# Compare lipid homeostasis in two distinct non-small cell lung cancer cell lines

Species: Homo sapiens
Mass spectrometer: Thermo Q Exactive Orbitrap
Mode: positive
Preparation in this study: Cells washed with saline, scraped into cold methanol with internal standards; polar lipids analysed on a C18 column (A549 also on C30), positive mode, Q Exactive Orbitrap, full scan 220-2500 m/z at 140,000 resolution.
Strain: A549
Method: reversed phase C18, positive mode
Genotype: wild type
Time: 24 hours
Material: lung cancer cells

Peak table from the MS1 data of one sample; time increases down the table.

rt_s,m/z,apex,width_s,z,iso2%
578,261.1481,2.6e5,6,-,-
580,783.5730,8.4e5,4,1,14
580,679.6338,2.8e5,9,1,-
581,596.5086,3.1e6,7,1,7
581,699.6024,1.3e6,9,1,-
582,241.1793,2.2e6,5,1,-
582,763.6047,1.6e6,3,1,12
582,409.2703,1.5e6,5,1,-
582,388.3415,8.2e5,5,1,-
582,475.2999,5.4e5,5,1,-
582,416.3726,4.2e5,5,1,-
582,402.3564,2.5e5,5,1,-
585,366.1082,1.3e6,376,-,-
586,427.3541,7.6e5,5,1,-
586,387.3615,5.2e5,4,1,-
586,360.2892,2.5e5,5,-,-
587,552.4830,2.4e6,6,1,7
587,365.2445,3.2e5,5,1,-
590,788.5251,7.7e5,6,1,13
590,568.5294,2.4e5,6,1,-
590,846.4846,2.3e5,6,-,-
590,766.5436,3.3e6,6,1,13
590,1027.6525,4.0e5,6,1,21
592,319.2627,5.0e5,5,1,-
592,680.8884,4.5e5,5,2,-
592,689.8936,3.1e5,5,2,-
592,341.2445,3.0e5,5,-,-
593,700.8849,6.3e5,5,2,-
593,711.8758,5.1e5,6,2,-
593,1378.7840,5.1e5,6,1,32
593,678.9031,4.7e5,6,2,-
593,669.8982,3.2e5,6,2,-
593,292.1023,2.5e5,9,-,-
594,388.2831,3.0e6,7,1,4
594,911.4806,9.9e5,8,1,23
594,873.5369,7.4e5,6,1,19
594,917.5010,6.2e5,7,1,13
594,1356.8005,6.0e5,5,1,28
594,914.4906,3.2e5,7,1,30
594,969.4390,2.4e5,8,1,61
595,889.4991,2.3e6,7,1,21
595,508.4568,1.6e6,6,1,-
595,884.5439,1.4e6,5,1,19
595,895.5191,1.3e6,8,1,16
595,867.5168,1.3e6,6,1,-
595,890.5637,7.7e5,6,1,15
595,892.5092,6.9e5,7,1,32
595,595.2806,6.7e5,5,1,-
595,887.5538,4.2e5,5,1,27
595,870.5273,4.0e5,6,1,38
595,491.4302,3.5e5,6,-,-
595,600.2360,2.6e5,4,-,-
595,571.3961,3.3e5,5,1,-
595,369.3510,3.0e5,7,-,-
596,1153.7203,2.5e5,9,-,-
596,520.5081,2.3e5,9,1,-
597,736.5121,1.7e6,6,1,16
597,739.5220,1.5e6,6,1,18
597,312.3256,1.4e6,5,1,-
597,749.5500,8.7e5,6,1,-
597,747.5483,7.3e5,6,1,-
597,865.6439,5.6e5,5,1,15
597,751.5625,4.9e5,6,1,42
597,746.5425,4.8e5,6,-,-
597,1156.7388,4.8e5,6,1,25
597,1178.7218,4.4e5,6,1,24
597,758.4939,4.1e5,5,1,-
597,761.5042,4.0e5,5,1,-
597,745.5402,3.9e5,4,-,-
597,274.0917,3.5e5,10,-,-
597,334.3074,3.3e5,5,-,-
597,743.5349,2.8e5,6,-,-
597,771.5305,2.8e5,5,1,-
597,742.5310,2.5e5,5,-,-
597,862.6254,2.3e5,8,1,-
598,580.8583,5.0e5,5,2,-
598,437.4347,4.7e5,8,1,-
599,849.5054,3.9e5,10,1,-
600,523.2991,8.2e5,8,1,10
600,449.3595,4.9e5,6,1,-
600,545.2805,3.6e5,9,1,-
601,776.2320,1.4e6,5,1,59
602,447.4037,7.7e5,6,1,-
602,464.4304,5.1e5,6,1,-
602,647.5115,5.0e5,6,1,-
602,697.4580,2.5e5,5,-,-
604,473.2895,2.2e6,6,1,8
604,495.2713,1.7e6,6,1,-
604,455.2787,1.4e6,5,1,-
604,478.3673,4.4e5,6,1,-
604,490.3161,4.1e5,5,1,-
604,441.2630,3.9e5,5,1,-
604,501.3205,3.9e5,6,1,-
604,429.3715,3.3e5,6,-,-
604,459.2737,2.5e5,7,-,-
604,409.3279,2.4e5,6,1,-
605,303.3040,1.5e6,5,1,-
605,376.2969,8.5e5,6,1,-
605,442.3259,7.2e5,5,1,-
605,411.3463,3.9e5,143,-,-
605,282.2784,3.7e5,6,-,-
605,483.3088,3.0e5,5,-,-
605,697.6573,2.3e5,3,-,-
606,679.9101,3.6e5,4,2,-
606,712.8834,2.9e5,4,2,-
606,268.2630,2.6e5,5,-,-
606,1358.8157,2.6e5,5,1,-
606,690.9018,2.5e5,5,2,-
607,425.3382,1.3e6,6,1,-
607,385.3456,8.2e5,6,1,-
607,367.3350,4.4e5,6,1,-
607,701.8921,2.6e5,5,2,-
608,762.5269,1.7e6,6,1,19
608,765.5371,1.7e6,6,-,-
608,384.3257,5.3e5,9,1,-
608,621.3094,5.1e5,5,1,-
609,784.5089,3.7e5,6,1,-
609,787.5186,3.4e5,6,-,-
609,368.4242,6.1e5,23,1,-
609,313.2730,3.6e5,11,-,-
609,420.4039,2.3e5,6,-,-
610,397.3102,7.6e5,100,1,-
610,403.3772,3.9e5,6,-,-
611,606.1685,2.2e6,5,1,10
611,672.1977,1.0e6,5,1,-
611,568.2129,3.8e5,5,-,-
612,268.9980,5.7e5,151,-,-
612,919.5161,2.2e5,6,1,-
613,387.2890,9.2e5,7,-,-
613,891.5142,7.6e5,6,1,28
613,390.2988,5.4e5,6,1,17
613,897.5342,4.8e5,6,1,24
613,869.5318,4.8e5,6,1,27
613,886.5587,4.7e5,5,1,-
613,913.4962,4.5e5,7,1,24
613,894.5236,2.8e5,5,1,41
613,875.5520,2.8e5,5,1,26
613,892.5779,2.6e5,4,1,-
614,673.5272,1.5e6,6,1,10
614,695.5091,4.5e5,6,1,-
616,746.5173,1.4e6,13,1,12
617,385.2730,1.8e6,10,1,4
617,339.2890,1.7e6,8,1,10
617,843.5143,1.2e6,7,1,25
617,388.2827,1.1e6,9,1,-
617,724.5355,1.1e6,14,1,15
617,342.2989,9.6e5,7,1,11
617,849.5348,6.2e5,6,1,-
617,821.5329,5.5e5,7,1,25
617,865.4966,5.5e5,6,1,-
617,838.5593,4.0e5,6,1,29
617,609.2761,3.8e5,5,-,-
617,846.5237,3.6e5,6,1,32
617,827.5535,3.0e5,7,1,31
617,871.5135,2.8e5,5,1,29
617,803.5208,2.3e5,10,-,-
618,399.3464,1.3e6,17,1,-
619,421.3290,8.7e5,17,1,-
619,779.5898,7.0e5,6,1,20
619,552.5001,2.4e5,10,-,-
619,381.3331,2.3e5,6,-,-
620,566.4541,9.0e5,7,1,-
620,776.5799,3.5e5,6,-,-
621,588.4359,2.5e5,7,1,-
622,760.5566,3.6e5,7,1,-
622,522.3914,3.3e5,7,1,-
622,293.1743,2.8e5,19,-,-
622,765.5111,2.4e5,6,-,-
623,366.3724,3.3e6,6,1,4
623,388.3545,5.5e5,6,1,-
623,1089.6659,5.4e5,6,1,21
623,719.5698,4.7e5,6,1,-
623,1111.6483,2.3e5,6,1,-
624,1067.6841,1.7e6,7,1,22
624,661.5275,6.9e5,5,1,-
624,683.5103,2.3e5,6,1,-
626,691.5374,2.6e5,6,1,-
626,275.1638,2.3e5,18,-,-
627,580.5189,3.9e5,11,-,-
629,791.5274,3.3e5,6,1,-
629,578.5129,1.9e6,10,1,-
629,626.5128,7.6e5,5,1,-
629,712.5325,6.3e5,6,1,-
629,786.5718,5.1e5,6,1,-
629,425.3383,3.9e5,6,1,-
629,623.5028,3.1e5,6,1,-
629,634.5393,2.9e5,6,1,-
629,690.5506,2.6e5,5,-,-
629,636.5461,2.5e5,5,-,-
630,421.2842,1.6e6,5,1,-
630,875.6639,9.6e5,6,1,14
630,603.8791,7.6e5,6,2,-
630,903.4965,6.6e5,6,1,-
630,588.5465,4.3e5,11,1,-
630,586.5391,4.0e5,10,1,-
630,590.5532,2.9e5,12,1,-
630,569.5691,2.9e5,5,1,-
630,869.5657,2.9e5,5,-,-
630,874.5825,2.5e5,6,-,-
630,918.5521,2.3e5,6,1,-
